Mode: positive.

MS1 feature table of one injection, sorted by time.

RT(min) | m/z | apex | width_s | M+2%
9.11 | 263.081 | 2.2e1 | 5 | -
9.11 | 129.052 | 1.5e1 | 4 | -
9.11 | 829.220 | 1.4e1 | 3 | -
9.12 | 487.078 | 4.5e1 | 5 | -
9.12 | 221.044 | 1.9e1 | 4 | -
9.12 | 425.116 | 6.7e1 | 5 | -
9.12 | 486.068 | 6.6e1 | 6 | -
9.17 | 156.974 | 1.6e1 | 7 | -
9.18 | 391.264 | 3.6e1 | 4 | -
9.19 | 143.963 | 1.6e1 | 4 | -
9.24 | 141.964 | 4.9e1 | 15 | -
9.24 | 277.176 | 4.1e1 | 4 | -
9.24 | 262.140 | 1.4e1 | 3 | -
9.27 | 139.995 | 2.4e1 | 6 | -
9.27 | 100.515 | 2.2e1 | 19 | -
9.28 | 186.956 | 4.6e1 | 6 | -
9.29 | 110.022 | 2.9e1 | 20 | -
9.29 | 143.964 | 1.8e1 | 3 | -
9.31 | 169.980 | 1.6e1 | 9 | -
9.32 | 214.252 | 1.4e1 | 5 | -
9.34 | 111.988 | 2.7e1 | 24 | -
9.34 | 102.020 | 1.7e1 | 4 | -
9.36 | 130.014 | 2.0e1 | 4 | -
9.36 | 182.962 | 2.0e1 | 5 | -
9.37 | 130.970 | 5.5e1 | 5 | -
9.37 | 143.964 | 1.8e1 | 3 | -
9.38 | 182.967 | 2.4e1 | 7 | -
9.41 | 288.283 | 4.1e1 | 5 | -
9.41 | 139.990 | 2.7e1 | 17 | -
9.42 | 288.278 | 3.6e1 | 4 | -
9.42 | 130.008 | 1.6e1 | 7 | -
9.45 | 139.995 | 2.7e1 | 4 | -
9.47 | 130.012 | 1.9e1 | 4 | -
9.50 | 241.882 | 1.5e1 | 5 | -
9.51 | 158.007 | 3.0e1 | 19 | -
9.51 | 316.274 | 3.6e1 | 5 | -
9.51 | 154.992 | 2.3e1 | 4 | -
9.51 | 171.994 | 1.5e1 | 6 | -
9.52 | 169.979 | 1.5e1 | 3 | -
9.53 | 113.971 | 6.3e1 | 4 | -
9.53 | 130.972 | 4.9e1 | 33 | -
9.53 | 182.975 | 2.9e1 | 3 | -
9.54 | 186.959 | 4.9e1 | 7 | -
9.57 | 275.197 | 2.4e1 | 4 | -
9.57 | 241.877 | 1.9e1 | 3 | -
9.58 | 115.970 | 2.1e1 | 39 | -
9.59 | 139.995 | 2.5e1 | 3 | -
9.62 | 186.953 | 3.5e1 | 4 | -
9.62 | 182.971 | 2.7e1 | 3 | -
9.63 | 100.515 | 2.1e1 | 16 | -
9.63 | 223.984 | 1.5e1 | 3 | -
9.65 | 110.024 | 2.9e1 | 22 | -
9.67 | 112.965 | 1.4e1 | 9 | -
9.67 | 241.883 | 2.4e1 | 4 | -
9.68 | 112.968 | 1.6e1 | 5 | -
9.69 | 186.954 | 4.6e1 | 4 | -
9.71 | 139.994 | 2.5e1 | 5 | -
9.71 | 169.975 | 2.0e1 | 5 | -
9.71 | 114.973 | 1.4e1 | 7 | -
9.72 | 275.191 | 2.2e1 | 5 | -
9.73 | 186.958 | 4.6e1 | 21 | -
9.73 | 111.990 | 2.6e1 | 2 | -
9.75 | 130.973 | 5.1e1 | 11 | -
9.77 | 143.955 | 1.5e1 | 4 | -
9.78 | 1179.290 | 4.6e1 | 5 | -
9.78 | 158.004 | 3.1e1 | 11 | -
9.78 | 141.001 | 1.4e1 | 8 | -
9.79 | 953.236 | 3.1e1 | 2 | -
9.79 | 1191.010 | 2.6e1 | 5 | -
9.79 | 953.835 | 1.9e1 | 5 | -
9.79 | 111.524 | 1.8e1 | 23 | -
9.80 | 1179.037 | 3.2e1 | 7 | -
9.80 | 1191.555 | 3.0e1 | 5 | -
9.80 | 953.642 | 2.0e1 | 6 | -
9.81 | 943.431 | 3.2e1 | 5 | -
9.82 | 953.026 | 2.6e1 | 7 | -
9.83 | 128.955 | 4.9e1 | 30 | -
9.83 | 100.514 | 2.5e1 | 12 | -
9.83 | 946.823 | 1.7e1 | 5 | -
9.86 | 183.083 | 6.7e1 | 4 | -
9.86 | 111.991 | 2.2e1 | 10 | -
9.89 | 184.981 | 2.0e1 | 7 | -
9.90 | 111.522 | 1.9e1 | 12 | -
9.91 | 158.005 | 3.5e1 | 8 | -
9.91 | 154.993 | 2.2e1 | 16 | -
9.91 | 143.963 | 1.7e1 | 11 | -
9.94 | 169.984 | 1.8e1 | 5 | -
9.95 | 115.970 | 2.5e1 | 20 | -
9.97 | 387.174 | 5.4e1 | 6 | -
9.99 | 130.013 | 1.9e1 | 10 | -
10.00 | 158.008 | 2.9e1 | 3 | -
10.03 | 141.964 | 6.1e1 | 51 | -
10.05 | 139.991 | 3.5e1 | 6 | -
10.05 | 143.966 | 2.2e1 | 8 | -
10.05 | 638.327 | 2.0e1 | 4 | -
10.06 | 437.172 | 3.5e1 | 2 | -
10.07 | 460.241 | 5.6e1 | 4 | -
10.07 | 158.002 | 2.6e1 | 7 | -
10.07 | 502.263 | 1.6e1 | 5 | -
10.08 | 446.233 | 7.3e1 | 4 | -
10.08 | 502.252 | 2.0e1 | 3 | -
10.08 | 111.527 | 1.8e1 | 17 | -
10.08 | 241.882 | 1.5e1 | 9 | -
10.10 | 112.522 | 1.8e1 | 8 | -
10.11 | 130.972 | 5.3e1 | 33 | -
10.13 | 318.293 | 8.9e1 | 5 | -
10.13 | 143.960 | 1.4e1 | 7 | -
10.15 | 115.973 | 1.7e1 | 6 | -
10.16 | 182.969 | 2.9e1 | 4 | -
10.17 | 139.989 | 2.7e1 | 12 | -
10.18 | 297.232 | 3.3e1 | 4 | -
10.19 | 346.284 | 8.7e1 | 12 | -
10.22 | 186.960 | 4.8e1 | 7 | -
10.22 | 1032.444 | 4.7e1 | 7 | -
10.23 | 100.512 | 1.8e1 | 7 | -
10.25 | 130.015 | 2.6e1 | 6 | -
10.26 | 159.969 | 1.4e1 | 4 | -
10.27 | 135.119 | 4.2e1 | 6 | -
10.27 | 184.983 | 3.0e1 | 4 | -
10.27 | 209.191 | 1.8e1 | 5 | -
10.28 | 191.179 | 3.7e1 | 5 | -
10.28 | 115.971 | 1.8e1 | 5 | -
10.29 | 390.300 | 7.8e1 | 5 | -
10.30 | 376.285 | 3.6e1 | 4 | -
10.30 | 382.251 | 3.2e1 | 4 | -
10.30 | 733.242 | 2.6e1 | 3 | -
10.31 | 366.630 | 2.7e1 | 5 | -
10.31 | 516.284 | 2.1e1 | 3 | -
10.32 | 368.129 | 6.3e1 | 6 | -
10.32 | 139.987 | 2.5e1 | 3 | -
10.32 | 368.636 | 2.3e1 | 4 | -
10.32 | 358.146 | 1.6e1 | 4 | -
10.33 | 243.211 | 3.4e1 | 4 | -
10.33 | 615.258 | 2.3e1 | 4 | -
10.33 | 262.213 | 2.1e1 | 5 | -
10.33 | 1043.925 | 1.9e1 | 3 | -
10.33 | 703.784 | 1.5e1 | 4 | -
10.33 | 366.132 | 9.2e1 | 5 | -
10.33 | 705.285 | 8.2e1 | 4 | -
10.33 | 110.023 | 3.4e1 | 42 | -
10.33 | 731.741 | 1.7e1 | 3 | -
10.33 | 673.244 | 1.4e1 | 5 | -
10.34 | 677.319 | 6.0e1 | 4 | -
10.34 | 515.291 | 5.7e1 | 6 | -
10.34 | 367.629 | 4.9e1 | 4 | -
10.34 | 704.786 | 4.5e1 | 4 | -
10.34 | 728.230 | 1.6e1 | 5 | -
10.35 | 772.240 | 1.5e1 | 3 | -
10.36 | 184.988 | 1.9e1 | 8 | -
10.37 | 404.322 | 5.8e1 | 11 | -
10.37 | 111.986 | 1.8e1 | 11 | -
10.38 | 404.315 | 4.9e1 | 10 | -
10.38 | 113.972 | 4.6e1 | 3 | -
10.38 | 151.099 | 1.5e1 | 4 | -
10.39 | 143.963 | 2.0e1 | 4 | -
10.43 | 1032.457 | 4.2e1 | 7 | -
10.43 | 128.957 | 3.9e1 | 17 | -
10.43 | 115.969 | 2.5e1 | 7 | -
10.43 | 111.989 | 1.6e1 | 6 | -
10.44 | 111.525 | 2.2e1 | 17 | -
10.45 | 143.969 | 1.9e1 | 5 | -
10.46 | 154.983 | 2.7e1 | 3 | -
10.48 | 492.242 | 5.1e1 | 6 | -
10.48 | 158.002 | 2.8e1 | 8 | -
10.48 | 213.146 | 2.4e1 | 5 | -
10.49 | 492.250 | 5.8e1 | 6 | -
10.49 | 113.969 | 5.0e1 | 11 | -
10.49 | 181.122 | 2.6e1 | 5 | -
10.49 | 286.617 | 1.9e1 | 3 | -
10.49 | 158.006 | 2.5e1 | 6 | -
10.50 | 617.196 | 2.9e1 | 5 | -
10.51 | 158.964 | 8.5e1 | 24 | -
10.51 | 452.222 | 3.0e1 | 6 | -
10.51 | 184.986 | 2.4e1 | 7 | -
10.52 | 139.993 | 3.0e1 | 7 | -
10.52 | 100.514 | 2.5e1 | 14 | -
10.53 | 140.998 | 1.4e1 | 5 | -
10.55 | 223.987 | 1.8e1 | 5 | -
10.56 | 365.635 | 2.8e1 | 6 | -
10.57 | 633.239 | 5.2e1 | 2 | -
10.57 | 707.786 | 3.3e1 | 4 | -
10.57 | 772.232 | 2.9e1 | 2 | -
10.57 | 741.235 | 1.9e1 | 3 | -
10.58 | 571.207 | 3.7e1 | 4 | -
10.58 | 716.288 | 3.5e1 | 7 | -
10.58 | 480.284 | 3.3e1 | 5 | -
10.58 | 279.224 | 3.1e1 | 6 | -
10.58 | 734.243 | 2.9e1 | 6 | -
10.58 | 287.115 | 1.5e1 | 5 | -
10.59 | 368.132 | 7.6e1 | 6 | -
10.59 | 730.733 | 3.4e1 | 5 | -
10.59 | 726.241 | 2.8e1 | 6 | -
10.59 | 568.199 | 2.7e1 | 3 | -
10.59 | 692.275 | 1.5e1 | 4 | -
10.60 | 1353.619 | 9.0e1 | 4 | -
10.60 | 1370.640 | 8.4e1 | 4 | -
10.60 | 709.369 | 7.1e1 | 5 | -
10.60 | 366.130 | 6.9e1 | 7 | -
10.60 | 516.293 | 6.0e1 | 4 | -
10.60 | 1380.576 | 5.7e1 | 4 | -
10.60 | 703.785 | 4.8e1 | 4 | -
10.60 | 1041.916 | 2.7e1 | 3 | -
10.60 | 627.200 | 2.1e1 | 3 | -
10.60 | 1068.861 | 2.0e1 | 4 | -
10.60 | 426.242 | 1.7e1 | 4 | -
10.60 | 1048.454 | 1.5e1 | 9 | -
10.60 | 673.261 | 7.7e1 | 5 | -
10.60 | 1044.949 | 7.6e1 | 5 | -
10.60 | 722.377 | 7.6e1 | 5 | -
10.60 | 1406.523 | 6.1e1 | 4 | 63
10.60 | 715.281 | 5.3e1 | 4 | -
10.60 | 1045.416 | 4.6e1 | 5 | -
10.60 | 1355.630 | 3.3e1 | 4 | -
10.60 | 577.239 | 3.1e1 | 6 | -
10.60 | 285.114 | 2.9e1 | 3 | -
10.60 | 517.305 | 2.0e1 | 3 | -
10.60 | 727.258 | 1.7e1 | 4 | -
10.60 | 756.369 | 1.6e1 | 4 | -
10.61 | 707.275 | 8.1e1 | 5 | -
10.61 | 723.390 | 3.5e1 | 5 | -
10.61 | 163.064 | 1.8e1 | 4 | -
10.61 | 287.109 | 1.8e1 | 4 | -
10.62 | 263.228 | 2.4e1 | 5 | -
10.62 | 111.987 | 1.7e1 | 8 | -
10.63 | 1152.550 | 7.3e1 | 3 | -
10.63 | 595.246 | 6.6e1 | 5 | -
10.63 | 186.963 | 3.6e1 | 4 | -
10.65 | 468.284 | 5.4e1 | 6 | -
10.66 | 115.971 | 1.8e1 | 8 | -
10.66 | 241.882 | 1.5e1 | 4 | -
10.66 | 143.966 | 1.4e1 | 4 | -
10.67 | 498.234 | 5.2e1 | 4 | -
10.67 | 432.193 | 3.4e1 | 5 | -
10.69 | 951.467 | 3.0e1 | 4 | -
10.69 | 184.984 | 2.7e1 | 4 | -
10.69 | 370.139 | 1.4e1 | 7 | -
10.70 | 458.244 | 6.2e1 | 5 | -
10.71 | 275.195 | 4.1e1 | 7 | -
10.71 | 141.962 | 3.3e1 | 7 | -
10.71 | 286.106 | 3.1e1 | 4 | -
10.72 | 286.612 | 5.6e1 | 6 | -
10.72 | 520.620 | 2.8e1 | 4 | -
10.72 | 104.113 | 1.5e1 | 3 | -
10.73 | 452.214 | 8.6e1 | 4 | -
10.73 | 1035.571 | 4.4e1 | 3 | -
10.73 | 544.744 | 3.6e1 | 5 | -
10.73 | 574.203 | 2.5e1 | 5 | -
10.73 | 613.207 | 1.9e1 | 4 | -
10.74 | 452.220 | 8.9e1 | 6 | -
10.74 | 412.193 | 6.5e1 | 5 | -
10.74 | 545.242 | 4.8e1 | 4 | -
10.74 | 333.141 | 1.9e1 | 4 | -
10.75 | 617.202 | 5.4e1 | 5 | -
10.75 | 546.251 | 3.9e1 | 5 | -
10.76 | 143.958 | 2.1e1 | 4 | -
10.76 | 130.013 | 1.7e1 | 9 | -
10.77 | 141.967 | 4.7e1 | 5 | -
10.80 | 184.987 | 1.6e1 | 6 | -
10.82 | 139.990 | 3.6e1 | 19 | -
10.82 | 490.268 | 2.1e1 | 3 | -
10.82 | 186.963 | 4.3e1 | 10 | -
10.83 | 158.965 | 8.0e1 | 13 | -
10.83 | 115.970 | 2.2e1 | 10 | -
10.84 | 113.969 | 5.7e1 | 20 | -
10.84 | 159.974 | 1.4e1 | 4 | -
10.85 | 130.971 | 3.5e1 | 25 | -
10.86 | 143.962 | 2.0e1 | 4 | -
10.87 | 182.963 | 2.9e1 | 5 | -
10.88 | 241.878 | 2.2e1 | 6 | -
10.88 | 223.987 | 1.6e1 | 6 | -
10.88 | 145.953 | 1.6e1 | 4 | -
10.90 | 128.955 | 4.4e1 | 19 | -
10.91 | 1016.443 | 1.6e1 | 8 | -
10.92 | 158.005 | 2.9e1 | 24 | -
10.96 | 578.238 | 7.1e1 | 7 | -
10.96 | 348.133 | 4.4e1 | 4 | -
10.96 | 335.240 | 2.8e1 | 8 | -
10.96 | 111.526 | 2.1e1 | 13 | -
10.96 | 335.123 | 1.8e1 | 5 | -
10.97 | 595.255 | 8.7e1 | 4 | -
10.97 | 333.124 | 3.8e1 | 3 | -
10.97 | 606.296 | 2.7e1 | 4 | -
10.97 | 353.127 | 2.5e1 | 5 | -
10.97 | 317.202 | 2.3e1 | 5 | -
10.97 | 649.174 | 1.9e1 | 6 | -
10.97 | 643.319 | 1.6e1 | 4 | -
10.98 | 351.133 | 4.9e1 | 6 | -
10.98 | 649.159 | 1.5e1 | 4 | -
10.98 | 452.251 | 1.4e1 | 5 | -
10.99 | 331.128 | 5.2e1 | 4 | -
10.99 | 143.965 | 2.1e1 | 10 | -
10.99 | 617.232 | 3.8e1 | 7 | -
10.99 | 184.986 | 2.7e1 | 9 | -
10.99 | 332.125 | 1.9e1 | 4 | -
11.00 | 113.971 | 4.7e1 | 6 | -
11.00 | 233.151 | 1.4e1 | 5 | -
11.03 | 115.969 | 2.0e1 | 8 | -
11.04 | 432.865 | 2.7e1 | 5 | -
11.04 | 130.009 | 2.1e1 | 5 | -
11.04 | 428.875 | 1.6e1 | 5 | -
11.04 | 156.982 | 1.4e1 | 5 | -
11.04 | 184.982 | 2.2e1 | 3 | -
11.04 | 111.523 | 2.0e1 | 4 | -
11.05 | 317.197 | 1.6e1 | 4 | -
11.06 | 1016.438 | 1.9e1 | 4 | -
11.08 | 128.957 | 3.0e1 | 6 | -
11.09 | 184.987 | 2.5e1 | 3 | -
11.10 | 701.328 | 2.3e1 | 7 | -
11.10 | 259.202 | 2.0e1 | 4 | -
11.10 | 112.520 | 1.4e1 | 13 | -
11.10 | 482.303 | 1.8e1 | 4 | -
11.10 | 1010.437 | 1.6e1 | 4 | -
11.11 | 139.994 | 3.1e1 | 5 | -
11.11 | 467.101 | 2.5e1 | 6 | -
11.12 | 561.143 | 3.0e1 | 5 | -
11.13 | 558.135 | 4.3e1 | 8 | -
11.13 | 1009.417 | 3.6e1 | 5 | -
11.14 | 559.140 | 4.4e1 | 7 | -
11.15 | 113.969 | 4.8e1 | 19 | -
11.15 | 113.018 | 1.6e1 | 10 | -
11.17 | 112.524 | 1.5e1 | 8 | -
11.17 | 241.876 | 1.5e1 | 5 | -
11.19 | 154.992 | 2.0e1 | 6 | -
11.20 | 139.990 | 3.4e1 | 6 | -
11.20 | 130.976 | 2.4e1 | 3 | -
11.20 | 471.130 | 2.5e1 | 3 | -
11.21 | 494.291 | 3.4e1 | 8 | -
11.21 | 500.245 | 3.3e1 | 6 | -
11.21 | 955.496 | 1.8e1 | 3 | -
11.25 | 353.254 | 5.2e1 | 3 | -
11.26 | 561.244 | 7.9e1 | 6 | -
11.26 | 452.214 | 7.5e1 | 6 | -
11.26 | 601.226 | 6.9e1 | 5 | -
11.26 | 130.970 | 2.7e1 | 4 | -
11.26 | 1014.467 | 2.5e1 | 6 | -
11.26 | 632.152 | 7.8e1 | 6 | -
11.26 | 637.171 | 5.6e1 | 5 | -
11.26 | 288.618 | 3.4e1 | 6 | -
11.26 | 1352.287 | 3.0e1 | 5 | -
11.26 | 548.258 | 2.4e1 | 4 | -
11.26 | 287.118 | 1.4e1 | 3 | -
11.27 | 542.288 | 9.0e1 | 4 | -
11.27 | 632.161 | 7.3e1 | 6 | -
11.27 | 596.271 | 5.9e1 | 7 | -
11.27 | 602.222 | 3.8e1 | 5 | -
11.27 | 1014.991 | 3.5e1 | 4 | -
11.27 | 1014.726 | 3.5e1 | 4 | -
11.27 | 240.096 | 3.4e1 | 7 | -
11.28 | 603.209 | 3.5e1 | 5 | -
11.28 | 289.616 | 1.7e1 | 6 | -
11.29 | 130.972 | 2.6e1 | 3 | -
11.31 | 141.962 | 3.8e1 | 10 | -
11.31 | 186.963 | 3.6e1 | 3 | -
11.31 | 158.964 | 7.7e1 | 25 | -
11.31 | 184.985 | 2.3e1 | 3 | -
11.31 | 570.205 | 1.7e1 | 3 | -
11.32 | 182.972 | 3.0e1 | 6 | -
11.32 | 110.024 | 2.7e1 | 18 | -
11.33 | 158.005 | 2.3e1 | 4 | -
11.33 | 111.525 | 2.2e1 | 15 | -
11.33 | 115.970 | 2.0e1 | 18 | -
11.34 | 532.316 | 8.5e1 | 6 | -
11.34 | 128.954 | 2.6e1 | 5 | -
11.35 | 261.217 | 8.1e1 | 6 | -
11.35 | 336.241 | 1.9e1 | 5 | -
11.35 | 617.222 | 1.7e1 | 3 | -
11.36 | 569.210 | 4.1e1 | 4 | -
11.36 | 223.986 | 2.0e1 | 18 | -
11.37 | 568.193 | 4.8e1 | 5 | -
11.37 | 515.291 | 2.6e1 | 3 | -
11.37 | 431.179 | 1.8e1 | 3 | -
11.37 | 546.332 | 9.1e1 | 5 | -
11.37 | 355.269 | 6.3e1 | 4 | -
11.37 | 560.347 | 6.3e1 | 6 | -
11.37 | 1051.538 | 6.1e1 | 3 | -
11.37 | 279.222 | 2.7e1 | 5 | -
11.38 | 696.367 | 4.6e1 | 5 | -
11.41 | 337.260 | 6.6e1 | 6 | -
11.41 | 702.320 | 5.1e1 | 4 | -
11.42 | 368.300 | 2.2e1 | 4 | -
11.42 | 113.970 | 4.1e1 | 8 | -
11.42 | 992.433 | 2.9e1 | 5 | -
11.42 | 363.104 | 1.6e1 | 5 | -
11.43 | 561.142 | 8.9e1 | 4 | -
11.43 | 1066.363 | 3.7e1 | 3 | -
11.43 | 211.035 | 3.0e1 | 7 | -
11.43 | 536.271 | 1.5e1 | 3 | -
11.44 | 229.045 | 8.8e1 | 7 | -
11.44 | 1031.397 | 5.7e1 | 6 | -
11.44 | 1012.429 | 5.2e1 | 7 | -
11.44 | 241.193 | 5.2e1 | 7 | -
11.44 | 1064.348 | 3.9e1 | 5 | -
11.44 | 600.146 | 3.2e1 | 5 | -
11.44 | 1013.447 | 3.2e1 | 5 | -
11.44 | 403.133 | 2.8e1 | 6 | -
11.44 | 531.689 | 1.6e1 | 5 | -
11.44 | 550.278 | 1.4e1 | 5 | -
11.45 | 528.220 | 6.8e1 | 7 | -
11.45 | 991.419 | 5.7e1 | 5 | -
11.45 | 471.215 | 4.9e1 | 3 | -
